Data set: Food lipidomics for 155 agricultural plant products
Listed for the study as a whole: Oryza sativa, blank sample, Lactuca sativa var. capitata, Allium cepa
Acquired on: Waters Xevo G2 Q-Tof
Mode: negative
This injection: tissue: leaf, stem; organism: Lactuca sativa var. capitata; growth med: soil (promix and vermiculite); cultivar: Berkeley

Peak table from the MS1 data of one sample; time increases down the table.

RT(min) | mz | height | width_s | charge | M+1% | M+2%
2.97 | 885.4601 | 2.7e2 | 2 | - | - | -
2.97 | 847.4907 | 1.5e2 | 2 | - | - | -
2.97 | 187.8638 | 1.5e2 | 3 | - | - | -
2.97 | 832.5089 | 3.5e2 | 2 | - | - | -
2.97 | 997.5888 | 2.8e2 | 2 | - | - | -
2.97 | 164.8354 | 1.8e2 | 2 | - | - | -
2.98 | 693.4451 | 3.9e2 | 7 | - | - | -
2.98 | 162.8403 | 3.2e2 | 5 | - | - | -
2.98 | 830.5293 | 1.9e2 | 2 | - | - | -
2.98 | 848.5103 | 1.7e2 | 2 | - | - | -
2.98 | 342.2680 | 2.3e2 | 2 | - | - | -
2.98 | 320.7127 | 1.8e2 | 6 | - | - | -
2.98 | 776.5080 | 1.6e2 | 2 | - | - | -
2.99 | 605.4103 | 2.8e2 | 4 | - | - | -
2.99 | 182.8362 | 1.7e2 | 2 | - | - | -
2.99 | 282.2578 | 1.5e2 | 2 | - | - | -
2.99 | 858.5394 | 6.4e2 | 3 | - | - | -
2.99 | 281.2481 | 4.6e2 | 2 | - | - | -
2.99 | 758.4747 | 4.0e2 | 2 | - | - | -
2.99 | 854.5065 | 3.9e2 | 2 | - | - | -
3.00 | 777.4954 | 3.4e2 | 2 | - | - | -
3.00 | 341.2656 | 6.3e2 | 4 | - | - | -
3.00 | 693.4547 | 2.9e2 | 3 | - | - | -
3.00 | 137.0109 | 2.2e2 | 3 | - | - | -
3.00 | 757.4607 | 2.1e2 | 2 | - | - | -
3.01 | 832.5274 | 4.3e2 | 3 | - | - | -
3.01 | 221.8446 | 3.5e2 | 2 | - | - | -
3.01 | 672.4661 | 2.7e2 | 6 | - | - | -
3.01 | 894.5490 | 2.5e2 | 3 | - | - | -
3.01 | 189.8645 | 1.7e2 | 2 | - | - | -
3.02 | 830.5144 | 4.4e2 | 1 | - | - | -
3.02 | 695.4713 | 4.1e2 | 4 | - | - | -
3.02 | 759.4843 | 3.2e2 | 1 | - | - | -
3.03 | 946.5872 | 3.3e2 | 1 | - | - | -
3.03 | 885.5777 | 1.6e2 | 2 | - | - | -
3.03 | 856.5239 | 4.3e2 | 1 | - | - | -
3.03 | 826.4916 | 2.6e2 | 2 | 1 | 71 | -
3.03 | 699.4668 | 2.3e2 | 4 | - | - | -
3.03 | 123.0539 | 1.6e2 | 4 | - | - | -
3.04 | 841.5465 | 4.4e2 | 4 | - | - | -
3.04 | 160.8436 | 4.2e2 | 5 | - | - | -
3.04 | 617.4019 | 2.0e2 | 4 | - | - | -
3.04 | 142.8835 | 1.7e2 | 3 | - | - | -
3.04 | 762.2439 | 1.8e2 | 2 | - | - | -
3.05 | 870.5549 | 6.2e2 | 2 | - | - | -
3.05 | 671.4657 | 6.0e2 | 6 | - | - | -
3.05 | 964.5796 | 2.5e2 | 1 | - | - | -
3.05 | 992.5824 | 1.6e2 | 2 | - | - | -
3.05 | 867.5967 | 1.6e2 | 3 | - | - | -
3.06 | 134.0368 | 2.2e2 | 5 | - | - | -
3.06 | 929.5922 | 1.6e2 | 3 | - | - | -
3.06 | 975.5917 | 3.6e2 | 2 | - | - | -
3.06 | 945.5794 | 3.0e2 | 4 | - | - | -
3.06 | 255.8248 | 2.9e2 | 1 | - | - | -
3.06 | 645.4183 | 2.8e2 | 5 | - | - | -
3.06 | 723.4656 | 2.8e2 | 2 | - | - | -
3.06 | 834.5357 | 2.4e2 | 2 | - | - | -
3.06 | 635.3859 | 2.2e2 | 3 | - | - | -
3.06 | 833.5237 | 2.0e2 | 4 | - | - | -
3.06 | 322.7159 | 1.8e2 | 2 | - | - | -
3.07 | 825.4611 | 2.6e2 | 2 | - | - | -
3.07 | 696.4881 | 2.7e2 | 3 | - | - | -
3.07 | 916.5256 | 2.1e2 | 2 | - | - | -
3.07 | 133.0439 | 1.6e2 | 2 | - | - | -
3.08 | 793.5098 | 3.4e2 | 4 | - | - | -
3.08 | 957.5322 | 3.1e2 | 2 | - | - | -
3.08 | 956.5238 | 3.1e2 | 3 | - | - | -
3.08 | 787.5078 | 1.7e2 | 3 | - | - | -
3.09 | 829.5237 | 2.0e2 | 3 | - | - | -
3.09 | 956.5116 | 5.9e2 | 3 | - | - | -
3.09 | 823.4656 | 5.4e2 | 2 | - | - | -
3.09 | 695.4703 | 4.0e2 | 3 | - | - | -
3.10 | 693.4570 | 4.7e2 | 3 | 1 | 36 | -
3.10 | 663.4383 | 3.0e2 | 2 | - | - | -
3.10 | 320.7178 | 1.9e2 | 2 | - | - | -
3.10 | 730.5478 | 1.7e2 | 2 | - | - | -
3.11 | 144.8832 | 1.8e2 | 2 | - | - | -
3.11 | 669.4543 | 2.9e2 | 2 | - | - | -
3.11 | 221.8409 | 4.6e2 | 4 | - | - | -
3.11 | 134.0327 | 2.2e2 | 2 | - | - | -
3.12 | 840.5373 | 3.1e2 | 2 | 1 | 66 | -
3.12 | 816.5458 | 6.6e2 | 3 | - | - | -
3.12 | 853.5396 | 3.5e2 | 1 | - | - | -
3.13 | 817.5372 | 3.3e2 | 3 | - | - | -
3.13 | 142.8820 | 2.6e2 | 4 | - | - | -
3.13 | 844.5628 | 2.2e2 | 2 | - | - | -
3.14 | 806.5259 | 3.7e2 | 4 | - | - | -
3.14 | 852.5069 | 2.8e2 | 3 | - | - | -
3.14 | 758.4681 | 2.1e2 | 1 | - | - | -
3.14 | 837.5387 | 5.6e2 | 3 | - | - | -
3.14 | 788.5089 | 3.0e2 | 2 | - | - | -
3.14 | 884.5674 | 2.1e2 | 3 | - | - | -
3.14 | 854.5204 | 2.6e2 | 2 | - | - | -
3.15 | 833.5372 | 2.7e2 | 2 | - | - | -
3.15 | 759.4839 | 2.4e2 | 1 | 1 | 70 | -
3.15 | 947.6104 | 2.0e2 | 3 | - | - | -
3.16 | 887.4938 | 1.6e2 | 2 | - | - | -
3.16 | 671.4689 | 4.4e2 | 9 | - | - | -
3.16 | 926.5816 | 2.2e2 | 3 | - | - | -
3.16 | 696.4647 | 1.8e2 | 4 | - | - | -
3.17 | 219.8430 | 5.4e2 | 4 | - | - | -
3.18 | 962.3489 | 4.0e2 | 4 | - | - | -
3.19 | 938.4362 | 4.9e2 | 5 | - | - | -
3.19 | 838.0882 | 2.8e2 | 3 | - | - | -
3.19 | 967.4503 | 2.6e2 | 5 | - | - | -
3.22 | 322.7151 | 3.8e2 | 4 | - | - | -
3.22 | 922.6033 | 3.2e2 | 4 | - | - | -
3.23 | 937.4174 | 4.3e2 | 5 | - | - | -
3.23 | 872.5582 | 4.2e2 | 4 | - | - | -
3.24 | 795.5136 | 3.9e2 | 4 | - | - | -
3.24 | 980.3980 | 2.6e2 | 4 | - | - | -
3.25 | 195.8117 | 6.5e2 | 8 | - | - | -
3.25 | 905.4686 | 3.7e2 | 7 | - | - | -
3.25 | 873.5758 | 3.4e2 | 6 | - | - | -
3.25 | 144.8774 | 2.2e2 | 4 | - | - | -
3.25 | 713.4485 | 2.1e2 | 3 | - | - | -
3.25 | 124.0475 | 2.0e2 | 6 | - | - | -
3.27 | 796.5252 | 2.9e2 | 6 | - | - | -
3.27 | 624.4156 | 1.7e2 | 6 | - | - | -
3.27 | 820.5614 | 1.6e2 | 4 | - | - | -
3.29 | 736.2577 | 4.3e2 | 6 | - | - | -
3.29 | 160.8465 | 2.1e2 | 6 | - | - | -
3.30 | 800.5505 | 2.8e2 | 7 | - | - | -
3.30 | 929.6039 | 1.7e2 | 4 | 1 | 37 | -
3.32 | 199.8088 | 3.1e2 | 12 | - | - | -
3.32 | 830.4902 | 3.0e2 | 4 | - | - | -
3.32 | 106.0397 | 2.4e2 | 5 | - | - | -
3.34 | 672.4662 | 1.6e2 | 6 | - | - | -
3.34 | 716.4537 | 3.2e2 | 3 | - | - | -
3.34 | 848.5752 | 2.6e2 | 4 | - | - | -
3.34 | 1145.6304 | 1.8e2 | 2 | - | - | -
3.35 | 980.5708 | 2.8e2 | 2 | - | - | -
3.35 | 123.0571 | 2.1e2 | 12 | - | - | -
3.37 | 635.4417 | 3.4e2 | 6 | - | - | -
3.37 | 322.7129 | 2.8e2 | 6 | - | - | -
3.37 | 144.8823 | 2.3e2 | 8 | - | - | -
3.38 | 907.4845 | 5.0e2 | 4 | - | - | -
3.38 | 850.5645 | 1.6e2 | 8 | - | - | -
3.39 | 614.4227 | 4.5e2 | 3 | - | - | -
3.39 | 635.4530 | 4.2e2 | 7 | - | - | -
3.39 | 954.5389 | 1.9e2 | 5 | - | - | -
3.39 | 136.0526 | 1.8e2 | 11 | - | - | -
3.41 | 843.5085 | 6.6e2 | 7 | - | - | -
3.41 | 693.4567 | 3.2e2 | 5 | - | - | -
3.41 | 909.5654 | 3.1e2 | 7 | - | - | -
3.42 | 638.4297 | 2.5e2 | 6 | - | - | -
3.42 | 647.4505 | 2.2e2 | 4 | - | - | -
3.44 | 741.4786 | 5.6e2 | 4 | - | - | -
3.45 | 715.4560 | 6.1e2 | 3 | - | - | -
3.45 | 969.5520 | 2.0e2 | 4 | - | - | -
3.46 | 1000.5636 | 2.2e2 | 5 | - | - | -
3.48 | 1033.5408 | 5.8e2 | 10 | - | - | -
3.48 | 973.5573 | 5.7e2 | 5 | - | - | -
3.50 | 972.5513 | 4.5e2 | 8 | - | - | -
3.60 | 1536.9975 | 2.1e2 | 5 | - | - | -
3.61 | 784.5134 | 1.8e2 | 5 | - | - | -
3.63 | 1478.9624 | 2.9e2 | 4 | - | - | -
3.69 | 805.4363 | 5.0e2 | 9 | - | - | -
3.69 | 144.8819 | 3.8e2 | 25 | - | - | -
3.72 | 696.4620 | 1.7e2 | 18 | - | - | -
3.82 | 969.5210 | 1.6e2 | 10 | - | - | -
3.85 | 847.5281 | 4.7e2 | 10 | - | - | -
3.85 | 937.5249 | 2.7e2 | 19 | - | - | -
3.89 | 999.6204 | 3.6e2 | 12 | - | - | -
3.92 | 109.0411 | 6.5e2 | 8 | - | - | -
3.92 | 814.5672 | 5.0e2 | 8 | - | - | -
3.95 | 176.8377 | 3.7e2 | 14 | - | - | -
3.95 | 772.5237 | 3.5e2 | 14 | - | - | -
3.95 | 695.4738 | 1.8e2 | 14 | - | - | -
3.98 | 766.5429 | 5.6e2 | 16 | - | - | -
4.02 | 1436.0128 | 6.6e2 | 9 | - | - | -
4.02 | 767.5353 | 6.3e2 | 14 | - | - | -
4.05 | 976.6261 | 6.0e2 | 11 | - | - | -
4.08 | 1001.6213 | 3.6e2 | 7 | - | - | -
4.08 | 699.4901 | 2.4e2 | 19 | - | - | -
4.10 | 853.5844 | 4.0e2 | 6 | - | - | -
4.14 | 180.8384 | 5.4e2 | 10 | - | - | -
4.14 | 792.5268 | 4.2e2 | 3 | - | - | -
4.14 | 811.5517 | 3.7e2 | 9 | - | - | -
4.16 | 699.5039 | 3.0e2 | 7 | - | - | -
4.16 | 1556.0885 | 2.9e2 | 6 | - | - | -
4.16 | 836.5604 | 2.9e2 | 7 | - | - | -
4.16 | 737.5064 | 2.1e2 | 13 | - | - | -
4.18 | 1581.1189 | 4.2e2 | 6 | 1 | 120 | -
4.18 | 806.5569 | 3.3e2 | 6 | - | - | -
4.18 | 748.5319 | 2.4e2 | 6 | - | - | -
4.20 | 1464.0315 | 2.6e2 | 5 | - | - | -
4.22 | 949.5074 | 3.8e2 | 8 | 1 | 64 | -
4.22 | 838.5741 | 2.1e2 | 7 | - | - | -
4.22 | 1440.0460 | 1.7e2 | 6 | - | - | -
4.24 | 949.5846 | 2.5e2 | 12 | - | - | -
4.24 | 279.2359 | 1.8e2 | 6 | - | - | -
4.28 | 1498.0852 | 5.4e2 | 7 | 1 | 72 | -
4.28 | 1586.1196 | 3.1e2 | 8 | 1 | 65 | -
4.28 | 320.7082 | 2.4e2 | 10 | - | - | -
4.30 | 886.6122 | 4.6e2 | 5 | - | - | -
4.30 | 671.4647 | 3.7e2 | 10 | - | - | -
4.30 | 975.5984 | 2.1e2 | 12 | - | - | -
4.31 | 745.5101 | 6.7e2 | 6 | - | - | -
4.31 | 983.5082 | 4.4e2 | 6 | 1 | 84 | -
